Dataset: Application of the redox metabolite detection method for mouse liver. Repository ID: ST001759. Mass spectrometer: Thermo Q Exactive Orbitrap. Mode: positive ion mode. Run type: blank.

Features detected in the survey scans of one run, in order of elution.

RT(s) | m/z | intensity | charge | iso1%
499 | 200.201 | 1.8e4 | - | -
499 | 262.165 | 1.7e4 | - | -
499 | 358.201 | 1.5e4 | - | -
499 | 252.928 | 1.4e4 | - | -
500 | 404.859 | 2.3e4 | - | -
500 | 194.175 | 1.8e4 | - | -
502 | 198.001 | 2.2e4 | - | -
502 | 388.393 | 2.0e4 | - | -
502 | 371.162 | 1.8e4 | - | -
502 | 760.219 | 1.7e4 | - | -
502 | 254.175 | 1.7e4 | - | -
503 | 214.253 | 2.2e4 | - | -
503 | 752.513 | 2.1e4 | - | -
503 | 535.265 | 2.1e4 | - | -
503 | 140.107 | 1.9e4 | - | -
503 | 300.201 | 1.9e4 | - | -
503 | 361.221 | 1.9e4 | - | -
503 | 436.304 | 1.8e4 | - | -
503 | 126.103 | 1.8e4 | - | -
503 | 112.112 | 1.7e4 | - | -
503 | 183.161 | 1.7e4 | - | -
503 | 223.169 | 1.7e4 | - | -
503 | 300.885 | 1.5e4 | - | -
505 | 550.217 | 2.2e4 | - | -
505 | 212.164 | 2.1e4 | - | -
505 | 293.174 | 2.0e4 | - | -
505 | 154.123 | 1.8e4 | - | -
505 | 902.815 | 1.6e4 | - | -
505 | 457.158 | 1.6e4 | - | -
505 | 231.159 | 1.3e4 | - | -
506 | 165.091 | 2.0e4 | - | -
506 | 372.319 | 1.9e4 | - | -
506 | 91.054 | 1.4e4 | - | -
508 | 99.055 | 2.1e4 | - | -
508 | 182.009 | 1.7e4 | - | -
509 | 221.138 | 2.0e4 | - | -
509 | 296.926 | 1.9e4 | - | -
509 | 159.100 | 1.8e4 | - | -
509 | 833.239 | 1.5e4 | - | -
511 | 87.044 | 1.6e4 | - | -
511 | 88.022 | 1.6e4 | - | -
512 | 164.136 | 2.7e4 | - | -
512 | 260.912 | 2.5e4 | - | -
512 | 380.874 | 2.3e4 | - | -
512 | 250.051 | 2.2e4 | - | -
512 | 489.361 | 2.1e4 | - | -
512 | 249.206 | 2.1e4 | - | -
512 | 665.465 | 1.8e4 | - | -
512 | 100.039 | 1.5e4 | - | -
514 | 195.138 | 2.0e4 | - | -
514 | 326.147 | 1.4e4 | - | -
515 | 686.200 | 2.2e4 | - | -
515 | 208.133 | 1.9e4 | - | -
515 | 355.116 | 1.6e4 | - | -
515 | 195.974 | 1.5e4 | - | -
517 | 212.033 | 2.2e4 | - | -
518 | 444.405 | 2.2e4 | - | -
518 | 621.439 | 2.2e4 | - | -
518 | 106.086 | 2.1e4 | - | -
518 | 170.129 | 1.9e4 | - | -
518 | 145.122 | 1.6e4 | - | -
518 | 103.956 | 1.5e4 | - | -
518 | 375.937 | 1.4e4 | - | -
518 | 580.322 | 1.3e4 | - | -
520 | 128.071 | 2.6e4 | - | -
520 | 656.581 | 1.9e4 | - | -
520 | 175.112 | 1.8e4 | - | -
520 | 284.294 | 1.6e4 | - | -
521 | 129.957 | 2.0e4 | - | -
521 | 137.025 | 1.9e4 | - | -
521 | 321.913 | 1.7e4 | - | -
521 | 256.175 | 1.4e4 | - | -
521 | 361.222 | 1.3e4 | - | -
523 | 193.159 | 2.3e4 | - | -
523 | 141.066 | 1.4e4 | - | -
524 | 277.179 | 2.3e4 | - | -
524 | 535.265 | 1.9e4 | - | -
524 | 203.143 | 1.8e4 | - | -
524 | 550.217 | 1.6e4 | - | -
524 | 165.068 | 1.6e4 | - | -
524 | 388.342 | 1.5e4 | - | -
526 | 179.128 | 2.2e4 | - | -
527 | 103.131 | 2.3e4 | - | -
527 | 201.160 | 1.9e4 | - | -
527 | 314.146 | 1.7e4 | - | -
527 | 426.209 | 1.4e4 | - | -
527 | 229.199 | 1.4e4 | - | -
527 | 372.319 | 1.4e4 | - | -
529 | 275.164 | 1.8e4 | - | -
530 | 122.060 | 2.7e4 | - | -
530 | 457.158 | 2.1e4 | - | -
530 | 494.353 | 1.9e4 | - | -
530 | 137.096 | 1.9e4 | - | -
530 | 279.180 | 1.7e4 | - | -
530 | 210.112 | 1.5e4 | - | -
532 | 436.304 | 2.2e4 | - | -
532 | 145.122 | 1.8e4 | - | -
532 | 164.107 | 1.7e4 | - | -
532 | 136.076 | 1.6e4 | - | -
532 | 193.122 | 1.6e4 | - | -
532 | 425.214 | 1.5e4 | - | -
533 | 235.154 | 1.8e4 | - | -
533 | 144.102 | 1.5e4 | - | -
535 | 220.919 | 2.4e4 | - | -
535 | 224.083 | 2.3e4 | - | -
535 | 317.149 | 1.9e4 | - | -
535 | 91.054 | 1.6e4 | - | -
535 | 118.123 | 1.6e4 | - | -
535 | 509.323 | 1.4e4 | - | -
535 | 182.165 | 1.4e4 | - | -
536 | 188.942 | 2.3e4 | - | -
536 | 116.016 | 1.5e4 | - | -
538 | 126.091 | 2.3e4 | - | -
538 | 234.134 | 1.5e4 | - | -
539 | 153.127 | 2.4e4 | - | -
539 | 191.128 | 2.4e4 | - | -
539 | 127.087 | 1.9e4 | - | -
539 | 195.138 | 1.8e4 | - | -
541 | 101.107 | 2.7e4 | - | -
541 | 425.363 | 1.9e4 | - | -
541 | 402.882 | 1.9e4 | - | -
541 | 164.128 | 1.9e4 | - | -
541 | 212.986 | 1.6e4 | - | -
541 | 180.102 | 1.5e4 | - | -
541 | 396.916 | 1.5e4 | - | -
541 | 145.134 | 1.4e4 | - | -
542 | 708.487 | 2.5e4 | - | -
542 | 306.300 | 2.4e4 | - | -
542 | 300.885 | 2.3e4 | - | -
542 | 621.439 | 2.1e4 | - | -
542 | 221.074 | 2.0e4 | - | -
542 | 125.107 | 2.0e4 | - | -
542 | 291.253 | 2.0e4 | - | -
542 | 319.284 | 1.9e4 | - | -
542 | 196.126 | 1.9e4 | - | -
542 | 112.112 | 1.9e4 | - | -
542 | 833.240 | 1.8e4 | - | -
542 | 177.112 | 1.8e4 | - | -
542 | 120.044 | 1.5e4 | - | -
542 | 174.131 | 1.3e4 | - | -
544 | 72.081 | 2.4e4 | - | -
544 | 142.086 | 2.3e4 | - | -
544 | 129.102 | 2.2e4 | - | -
544 | 183.160 | 1.8e4 | - | -
544 | 211.180 | 1.8e4 | - | -
546 | 159.065 | 2.2e4 | - | -
546 | 229.199 | 1.4e4 | - | -
547 | 250.051 | 2.5e4 | - | -
547 | 477.398 | 2.3e4 | - | -
547 | 290.884 | 2.1e4 | - | -
547 | 144.175 | 2.1e4 | - | -
547 | 198.950 | 2.0e4 | - | -
547 | 600.467 | 2.0e4 | - | -
547 | 136.076 | 1.9e4 | - | -
547 | 333.146 | 1.9e4 | - | -
547 | 312.362 | 1.8e4 | - | -
547 | 140.107 | 1.5e4 | - | -
549 | 208.939 | 2.6e4 | - | -
549 | 539.163 | 2.2e4 | - | -
549 | 522.384 | 2.2e4 | - | -
549 | 752.513 | 2.1e4 | - | -
549 | 665.465 | 2.1e4 | - | -
549 | 321.913 | 1.9e4 | - | -
550 | 658.509 | 2.3e4 | - | -
550 | 354.284 | 2.2e4 | - | -
550 | 535.265 | 2.0e4 | - | -
550 | 227.200 | 2.0e4 | - | -
550 | 300.201 | 2.0e4 | - | -
550 | 136.112 | 1.9e4 | - | -
550 | 439.381 | 1.9e4 | - | -
550 | 230.175 | 1.8e4 | - | -
550 | 208.133 | 1.6e4 | - | -
550 | 333.299 | 1.6e4 | - | -
552 | 181.122 | 2.5e4 | - | -
552 | 178.903 | 2.0e4 | - | -
552 | 284.867 | 1.9e4 | - | -
552 | 251.070 | 1.9e4 | - | -
552 | 183.138 | 1.7e4 | - | -
552 | 223.096 | 1.7e4 | - | -
552 | 193.159 | 1.4e4 | - | -
553 | 396.916 | 2.3e4 | - | -
553 | 571.459 | 1.2e4 | - | -
555 | 471.105 | 2.4e4 | - | -
555 | 302.868 | 2.0e4 | - | -
555 | 163.112 | 1.6e4 | - | -
556 | 74.060 | 2.5e4 | - | -
556 | 212.164 | 2.2e4 | - | -
556 | 154.123 | 1.9e4 | - | -
556 | 280.899 | 1.8e4 | - | -
556 | 408.368 | 1.7e4 | - | -
556 | 270.315 | 1.6e4 | - | -
558 | 234.149 | 1.6e4 | - | -
558 | 177.976 | 1.6e4 | - | -
558 | 91.054 | 1.4e4 | - | -
558 | 202.917 | 1.4e4 | - | -
559 | 557.246 | 2.4e4 | - | -
559 | 116.107 | 2.3e4 | - | -
559 | 199.133 | 1.9e4 | - | -
559 | 388.342 | 1.8e4 | - | -
559 | 158.190 | 1.4e4 | - | -
